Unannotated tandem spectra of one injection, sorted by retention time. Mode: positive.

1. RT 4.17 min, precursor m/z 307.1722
    185.1356 | 1.000
    186.1388 | 0.081
    307.1718 | 0.695

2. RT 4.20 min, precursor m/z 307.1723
    185.1356 | 1.000
    186.1389 | 0.073
    307.1718 | 0.814

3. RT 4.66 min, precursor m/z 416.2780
    177.1494 | 0.034
    190.1578 | 0.083
    218.1884 | 0.024
    274.2146 | 0.227
    380.2556 | 0.047
    398.1669 | 0.031
    398.2664 | 0.549
    416.2804 | 1.000

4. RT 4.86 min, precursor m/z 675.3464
    176.1059 | 0.228
    177.1109 | 0.024
    206.1162 | 0.029
    234.1110 | 0.026
    601.3444 | 0.241
    602.3475 | 0.089
    675.3443 | 1.000

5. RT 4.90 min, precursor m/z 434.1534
    138.1268 | 0.346
    306.2408 | 0.128
    434.1507 | 1.000

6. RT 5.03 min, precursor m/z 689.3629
    190.1216 | 0.242
    191.1252 | 0.025
    220.1318 | 0.101
    221.1371 | 0.010
    248.1267 | 0.209
    249.1308 | 0.019
    307.1638 | 0.024
    615.3599 | 0.198
    616.3633 | 0.063
    689.3601 | 1.000

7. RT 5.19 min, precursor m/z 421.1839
    173.0950 | 0.058
    283.1317 | 0.058
    297.1478 | 0.062
    311.1624 | 0.065
    329.1736 | 0.059
    339.1575 | 0.079
    343.1513 | 0.071
    357.1685 | 0.110
    359.1433 | 0.063
    359.1747 | 0.065
    361.1645 | 0.061
    375.1415 | 0.066
    377.1534 | 0.068
    385.1628 | 0.065
    389.1602 | 0.058
    403.1356 | 0.084
    403.1772 | 0.144
    421.1859 | 1.000

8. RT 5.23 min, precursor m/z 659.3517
    176.1059 | 0.216
    177.1104 | 0.026
    206.1161 | 0.034
    234.1110 | 0.035
    585.3495 | 0.220
    586.3521 | 0.071
    659.3494 | 1.000

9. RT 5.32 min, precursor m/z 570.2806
    110.0956 | 0.292
    472.3027 | 1.000
    570.2803 | 0.100

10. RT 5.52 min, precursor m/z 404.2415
    222.9628 | 0.020
    326.1370 | 0.017
    344.1486 | 0.055
    344.2200 | 0.018
    358.1653 | 0.029
    360.2519 | 0.029
    372.1425 | 0.042
    386.1575 | 0.034
    386.1975 | 0.061
    404.2390 | 1.000

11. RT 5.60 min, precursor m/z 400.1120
    160.1111 | 0.037
    187.1346 | 0.023
    200.1429 | 0.022
    204.1734 | 0.076
    212.1418 | 0.051
    213.1497 | 0.035
    214.1586 | 0.013
    215.1653 | 0.023
    226.1570 | 0.013
    240.1735 | 0.027
    254.1888 | 0.170
    255.1967 | 0.266
    272.1992 | 0.051
    273.2070 | 0.106
    382.0979 | 0.056
    400.1100 | 1.000

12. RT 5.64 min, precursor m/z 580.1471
    96.0800 | 0.121
    138.0909 | 0.045
    232.1319 | 0.181
    268.1085 | 0.141
    270.1059 | 0.042
    308.2571 | 0.088
    312.0604 | 0.054
    314.0562 | 0.134
    350.0318 | 1.000
    498.2239 | 0.105
    544.1692 | 0.086
    580.1426 | 0.254

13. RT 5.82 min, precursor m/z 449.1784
    127.0383 | 0.979
    145.0487 | 0.827
    311.1268 | 0.422
    315.1577 | 0.432
    325.1432 | 0.491
    343.1529 | 0.389
    353.1386 | 0.394
    371.1461 | 0.397
    381.3093 | 0.466
    385.1635 | 0.413
    385.2010 | 0.485
    387.1778 | 0.691
    389.1595 | 0.417
    403.1726 | 0.490
    405.1890 | 0.494
    417.1493 | 0.596
    431.1587 | 1.000
    431.2152 | 0.588

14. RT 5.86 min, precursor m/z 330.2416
    330.2410 | 1.000

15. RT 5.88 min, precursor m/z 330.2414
    330.2411 | 1.000

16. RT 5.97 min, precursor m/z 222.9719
    95.0597 | 0.019
    96.0675 | 0.212
    222.9716 | 1.000

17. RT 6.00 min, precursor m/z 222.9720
    95.0597 | 0.019
    96.0675 | 0.208
    222.9715 | 1.000

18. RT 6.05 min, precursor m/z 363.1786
    243.1361 | 0.040
    257.1155 | 0.034
    257.1512 | 0.046
    271.1310 | 0.048
    271.1673 | 0.060
    281.1525 | 0.035
    285.1107 | 0.035
    285.1467 | 0.069
    289.1385 | 0.046
    299.1619 | 0.111
    303.1212 | 0.043
    303.1571 | 0.081
    317.1359 | 0.038
    317.1727 | 0.114
    327.1565 | 0.078
    345.1295 | 0.076
    345.1674 | 0.154
    363.1740 | 1.000

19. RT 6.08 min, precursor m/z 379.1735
    175.1076 | 0.061
    203.1055 | 0.044
    217.1210 | 0.059
    241.1211 | 0.048
    259.1310 | 0.041
    269.1514 | 0.040
    273.1472 | 0.056
    287.1627 | 0.049
    297.1479 | 0.046
    301.1412 | 0.071
    315.1577 | 0.074
    319.1523 | 0.084
    329.1353 | 0.040
    333.1652 | 0.075
    343.1517 | 0.075
    347.1460 | 0.097
    361.1618 | 0.156
    379.1701 | 1.000

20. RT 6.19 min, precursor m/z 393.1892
    269.1514 | 0.054
    273.1458 | 0.050
    283.1297 | 0.055
    287.1621 | 0.062
    297.1460 | 0.078
    315.1570 | 0.069
    329.1711 | 0.090
    333.1362 | 0.062
    333.1621 | 0.062
    335.0110 | 0.080
    347.1827 | 0.090
    349.1587 | 0.054
    357.1653 | 0.071
    361.1230 | 0.079
    361.1592 | 0.067
    375.1417 | 0.090
    375.1769 | 0.144
    393.1842 | 1.000

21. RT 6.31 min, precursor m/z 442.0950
    76.9690 | 0.009
    82.1010 | 0.009
    111.0795 | 0.010
    131.0706 | 0.013
    135.0800 | 0.010
    143.1288 | 0.009
    175.1480 | 0.009
    189.0892 | 0.010
    248.1250 | 0.008
    280.2169 | 0.009
    305.1432 | 0.010
    319.1556 | 0.010
    342.2427 | 0.015
    344.2440 | 0.013
    374.2699 | 0.018
    410.2422 | 0.023
    431.9982 | 0.020
    442.0944 | 1.000

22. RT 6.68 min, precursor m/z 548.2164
    122.0957 | 0.343
    164.1064 | 0.065
    182.1167 | 1.000
    488.1954 | 0.042

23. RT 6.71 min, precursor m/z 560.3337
    53.9747 | 0.166
    102.0609 | 0.138
    156.1003 | 0.481
    181.0850 | 0.187
    201.8622 | 0.153
    242.8092 | 0.175
    246.2903 | 0.156
    264.1499 | 0.169
    319.0715 | 0.174
    342.8162 | 0.153
    349.1131 | 0.171
    431.9649 | 0.164
    432.2022 | 0.282
    485.0406 | 0.184
    486.2986 | 0.917
    524.3076 | 0.388
    542.3130 | 1.000

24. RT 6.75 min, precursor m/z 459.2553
    387.2331 | 0.287
    441.1793 | 0.015
    441.2332 | 0.013
    459.2531 | 1.000

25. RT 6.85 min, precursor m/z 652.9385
    86.0956 | 0.047
    149.9940 | 0.084
    168.0046 | 0.324
    180.0048 | 0.043
    236.0668 | 0.893
    245.9520 | 0.084
    372.8555 | 1.000
    389.8818 | 0.178

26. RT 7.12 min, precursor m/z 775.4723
    679.4284 | 0.151
    697.4395 | 0.633
    715.4450 | 0.074
    739.4366 | 0.124
    757.4575 | 1.000
    775.4719 | 0.640

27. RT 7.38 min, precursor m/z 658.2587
    140.1061 | 1.000
    184.0725 | 0.075
    530.3452 | 0.168
    658.2540 | 0.423

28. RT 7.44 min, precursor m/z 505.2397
    161.0947 | 0.046
    169.0977 | 0.021
    187.1099 | 0.029
    193.1220 | 0.030
    273.1435 | 0.025
    299.1603 | 0.034
    339.1545 | 0.027
    347.2155 | 0.047
    374.3857 | 0.026
    377.1510 | 0.041
    377.1897 | 0.040
    393.1974 | 0.022
    428.7239 | 0.021
    429.1792 | 0.030
    433.2128 | 0.052
    473.1705 | 0.050
    487.2209 | 0.046
    505.2429 | 1.000

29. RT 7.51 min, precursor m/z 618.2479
    257.2254 | 0.068
    262.2515 | 0.047
    274.2515 | 0.194
    275.2354 | 0.053
    292.2620 | 1.000
    310.2726 | 0.298
    420.1734 | 0.072
    454.3130 | 0.049

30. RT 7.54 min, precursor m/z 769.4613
    674.4225 | 0.038
    691.4279 | 0.078
    692.4308 | 0.150
    709.4378 | 0.283
    710.4407 | 0.599
    711.4424 | 0.104
    751.4503 | 0.052
    752.4474 | 0.072
    769.4582 | 1.000

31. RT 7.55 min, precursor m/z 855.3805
    51.9580 | 0.051
    84.9259 | 0.062
    90.9767 | 0.064
    94.9849 | 0.053
    106.9917 | 0.057
    141.9414 | 0.052
    149.9279 | 0.049
    272.9742 | 0.089
    358.2178 | 0.052
    365.9431 | 0.055
    426.1490 | 0.054
    677.3957 | 0.067
    693.9830 | 0.067
    695.4116 | 0.108
    777.3356 | 0.164
    795.3526 | 0.297
    837.3446 | 0.156
    855.3760 | 1.000

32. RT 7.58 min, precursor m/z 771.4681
    57.8911 | 0.035
    65.9595 | 0.051
    78.8714 | 0.048
    87.9607 | 0.050
    97.0022 | 0.049
    126.9326 | 0.062
    184.1065 | 0.040
    309.1223 | 0.052
    358.1395 | 0.069
    378.9266 | 0.045
    471.3344 | 0.042
    520.5146 | 0.042
    591.2290 | 0.049
    693.4229 | 0.106
    711.4453 | 0.427
    753.4413 | 0.071
    771.4665 | 1.000

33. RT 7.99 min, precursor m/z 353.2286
    107.0846 | 0.021
    127.1236 | 0.019
    133.1006 | 0.039
    151.0743 | 0.030
    159.1159 | 0.033
    173.0945 | 0.045
    183.1161 | 0.038
    215.1048 | 0.028
    251.1051 | 0.030
    285.1085 | 0.030
    293.1526 | 0.029
    293.1900 | 0.026
    307.1681 | 0.038
    307.2054 | 0.022
    311.1273 | 0.022
    325.1770 | 0.044
    335.1614 | 0.059
    353.2274 | 1.000

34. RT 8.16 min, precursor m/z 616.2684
    236.1479 | 0.171
    470.3445 | 0.299
    488.3552 | 1.000
    616.2607 | 0.047

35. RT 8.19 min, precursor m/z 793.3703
    111.0412 | 0.044
    165.0518 | 0.043
    223.0918 | 0.046
    267.1913 | 0.112
    281.2080 | 0.046
    334.9721 | 0.059
    339.2494 | 0.137
    353.2649 | 0.044
    463.3732 | 0.077
    465.3515 | 0.099
    479.3662 | 0.085
    509.3788 | 0.079
    553.4038 | 0.263
    554.4081 | 0.093
    647.4466 | 0.130
    665.4554 | 0.814
    666.4596 | 0.271
    793.3667 | 1.000

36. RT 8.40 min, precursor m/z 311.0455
    109.0638 | 0.037
    159.0796 | 0.017
    173.0952 | 0.293
    174.1028 | 0.045
    187.1111 | 0.024
    201.1263 | 0.121
    202.1342 | 0.082
    207.1370 | 0.022
    214.9881 | 0.012
    215.1054 | 0.188
    229.1210 | 0.185
    230.1288 | 0.241
    237.1081 | 0.013
    251.1622 | 0.078
    293.0337 | 0.014
    311.0446 | 1.000

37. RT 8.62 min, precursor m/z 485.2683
    139.0147 | 0.280
    201.0334 | 0.047
    213.0512 | 0.112
    285.2410 | 1.000
    286.2443 | 0.451
    405.2382 | 0.044

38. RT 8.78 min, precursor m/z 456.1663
    57.0695 | 0.009
    274.1664 | 0.009
    289.0358 | 0.011
    290.1852 | 0.010
    291.1930 | 0.070
    292.1985 | 0.016
    372.1088 | 0.058
    373.0910 | 0.035
    374.2421 | 0.018
    375.2499 | 0.156
    376.2531 | 0.047
    377.2563 | 0.007
    381.0981 | 0.007
    382.0931 | 0.061
    383.0963 | 0.009
    438.1559 | 0.018
    456.1661 | 1.000

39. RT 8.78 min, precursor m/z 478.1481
    396.2235 | 0.011
    478.1472 | 1.000

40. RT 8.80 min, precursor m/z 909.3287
    375.2488 | 0.109
    454.1674 | 1.000
    455.1699 | 0.052
    456.1654 | 0.978

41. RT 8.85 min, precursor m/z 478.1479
    396.2237 | 0.010
    478.1471 | 1.000

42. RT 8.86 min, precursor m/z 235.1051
    111.0530 | 0.211
    151.0383 | 0.551
    152.0415 | 0.023
    235.1050 | 1.000

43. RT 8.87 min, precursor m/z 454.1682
    57.0693 | 0.007
    274.1651 | 0.007
    287.0371 | 0.010
    290.1840 | 0.011
    291.1922 | 0.061
    292.1994 | 0.009
    370.1098 | 0.049
    371.0916 | 0.036
    374.2409 | 0.018
    375.2489 | 0.148
    376.2527 | 0.036
    380.0942 | 0.051
    381.0987 | 0.010
    436.1566 | 0.017
    454.1669 | 1.000

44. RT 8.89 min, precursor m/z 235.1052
    111.0529 | 0.176
    151.0381 | 0.468
    235.1048 | 1.000

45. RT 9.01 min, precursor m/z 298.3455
    298.3451 | 1.000

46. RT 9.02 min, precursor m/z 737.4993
    184.0731 | 0.006
    737.4976 | 1.000

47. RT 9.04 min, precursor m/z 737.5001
    184.0719 | 0.006
    737.4981 | 1.000

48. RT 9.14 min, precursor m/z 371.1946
    268.2622 | 0.058
    277.2145 | 0.046
    295.2254 | 0.096
    335.2174 | 1.000
    371.1902 | 0.550

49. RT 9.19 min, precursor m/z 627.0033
    152.9995 | 0.171
    244.9979 | 0.264
    354.9434 | 0.097
    394.9926 | 0.056
    395.9954 | 0.102
    396.9902 | 1.000
    397.9934 | 0.263
    398.9891 | 0.062
    423.0752 | 0.045
    465.1221 | 0.231
    466.1251 | 0.092
    501.9884 | 0.060
    502.9835 | 0.174
    529.0162 | 0.078
    530.0193 | 0.216
    531.0145 | 0.689
    532.0171 | 0.166
    627.0020 | 0.319

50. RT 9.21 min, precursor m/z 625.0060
    152.9997 | 0.195
    243.0002 | 0.168
    244.9981 | 0.167
    352.9456 | 0.059
    354.9437 | 0.070
    394.9926 | 0.704
    395.9960 | 0.107
    396.9904 | 0.711
    397.9937 | 0.089
    463.1239 | 0.173
    464.1263 | 0.045
    465.1220 | 0.167
    500.9853 | 0.265
    501.9891 | 0.059
    529.0166 | 1.000
    530.0196 | 0.209
    625.0041 | 0.423

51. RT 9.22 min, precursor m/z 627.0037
    152.9994 | 0.137
    244.9978 | 0.217
    334.9903 | 0.043
    354.9437 | 0.099
    396.9901 | 1.000
    398.9888 | 0.054
    423.0753 | 0.051
    465.1219 | 0.263
    502.9829 | 0.220
    529.0163 | 0.076
    531.0145 | 0.808
    627.0013 | 0.368

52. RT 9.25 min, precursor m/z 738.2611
    400.2304 | 0.056
    574.3701 | 1.000
    575.3733 | 0.453
    576.3856 | 0.231
    577.3885 | 0.104

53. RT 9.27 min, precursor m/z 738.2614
    574.3702 | 1.000
    575.3728 | 0.187
    576.3854 | 0.233
    577.3893 | 0.041
    610.3453 | 0.044

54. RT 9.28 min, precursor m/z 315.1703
    114.9608 | 0.041
    154.1079 | 0.526
    170.0850 | 0.960
    171.0885 | 0.069
    186.1641 | 0.045
    315.1699 | 1.000

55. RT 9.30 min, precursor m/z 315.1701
    154.1076 | 0.386
    170.0846 | 0.730
    171.0881 | 0.049
    186.1638 | 0.035
    315.1692 | 1.000

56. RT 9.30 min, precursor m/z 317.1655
    154.1075 | 0.342
    155.1112 | 0.032
    156.1136 | 0.024
    170.0846 | 0.126
    171.0880 | 0.046
    172.0802 | 0.519
    186.1635 | 0.033
    317.1665 | 1.000

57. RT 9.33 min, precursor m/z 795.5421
    795.5389 | 1.000
    795.6673 | 0.033
    795.7219 | 0.035

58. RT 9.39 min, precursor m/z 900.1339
    132.1012 | 0.098
    190.1064 | 0.083
    264.1431 | 0.043
    320.1691 | 0.079
    360.1995 | 0.045
    400.2306 | 0.100
    440.2622 | 0.044
    494.3083 | 0.080
    572.3549 | 1.000
    573.3592 | 0.313
    574.3704 | 0.929
    575.3736 | 0.247
    576.3857 | 0.086
    608.3312 | 0.098
    610.3483 | 0.064
    736.2434 | 0.106
    738.2575 | 0.077

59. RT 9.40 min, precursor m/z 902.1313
    132.1011 | 0.085
    190.1064 | 0.088
    264.1423 | 0.041
    320.1680 | 0.076
    360.2004 | 0.046
    400.2313 | 0.072
    494.3080 | 0.087
    572.3547 | 1.000
    573.3593 | 0.179
    574.3692 | 0.984
    575.3736 | 0.133
    576.3812 | 0.198
    608.3299 | 0.055
    610.3368 | 0.098
    612.3468 | 0.044
    736.2413 | 0.052
    738.2473 | 0.092
    740.2571 | 0.041

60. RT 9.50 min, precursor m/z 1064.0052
    132.1012 | 0.126
    190.1059 | 0.063
    320.1680 | 0.072
    400.2316 | 0.050
    440.2602 | 0.064
    494.3082 | 0.046
    518.3029 | 0.041
    570.3388 | 0.297
    571.3471 | 0.070
    572.3546 | 1.000
    573.3578 | 0.077
    574.3674 | 0.306
    608.3281 | 0.110
    610.3355 | 0.081
    734.2269 | 0.065
    736.2383 | 0.161
    738.2393 | 0.103

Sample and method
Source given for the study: environmental samples
Acquired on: LTQ Orbitrap Elite
Material: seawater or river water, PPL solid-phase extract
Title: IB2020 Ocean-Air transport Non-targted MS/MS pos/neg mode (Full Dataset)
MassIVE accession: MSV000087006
